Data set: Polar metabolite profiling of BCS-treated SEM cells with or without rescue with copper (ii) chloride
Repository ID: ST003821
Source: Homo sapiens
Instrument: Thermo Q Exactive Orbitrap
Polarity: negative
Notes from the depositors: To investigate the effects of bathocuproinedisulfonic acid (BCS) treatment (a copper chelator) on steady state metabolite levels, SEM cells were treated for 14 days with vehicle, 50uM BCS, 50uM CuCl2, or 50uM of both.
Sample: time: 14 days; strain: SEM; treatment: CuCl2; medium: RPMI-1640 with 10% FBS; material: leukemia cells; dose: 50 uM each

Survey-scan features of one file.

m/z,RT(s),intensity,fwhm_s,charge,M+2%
152.989,748,1.3e6,17,1,-
251.470,748,6.8e5,13,-,-
198.986,748,6.0e5,17,-,-
219.969,748,4.5e5,17,-,-
151.994,748,4.2e5,9,-,-
108.003,748,4.2e5,11,-,-
138.986,748,1.8e5,23,-,-
253.035,748,1.7e5,12,-,-
303.036,748,1.5e5,42,-,-
169.087,748,1.3e5,390,-,-
402.011,748,1.3e5,14,-,-
139.994,748,1.2e5,17,-,-
418.963,748,1.1e5,10,1,-
124.994,748,1.1e5,14,-,-
481.977,749,1.8e6,15,1,5
106.996,750,1.5e6,15,-,-
503.946,750,4.4e5,15,-,-
197.914,750,4.1e5,12,-,-
197.999,750,3.0e5,17,1,-
198.002,750,1.8e5,11,-,-
259.961,750,1.6e5,15,-,-
127.076,750,1.0e5,308,-,-
459.906,751,2.2e5,23,-,-
460.900,751,6.8e5,23,1,9
200.986,751,4.5e5,18,-,-
227.020,751,4.1e5,16,-,-
239.020,751,3.2e5,13,1,-
226.018,751,1.9e5,19,-,-
349.042,751,1.6e5,25,-,-
154.996,751,1.6e5,11,-,-
263.041,751,1.4e5,17,-,-
154.966,751,1.2e5,14,-,-
235.943,751,1.0e5,12,-,-
215.020,753,2.6e5,14,-,-
319.031,753,1.8e5,18,-,-
122.025,753,1.2e5,390,-,-
288.917,753,1.2e5,27,-,-
256.987,753,1.2e5,14,-,-
185.003,754,2.0e5,15,-,-
155.072,754,1.1e5,159,-,-
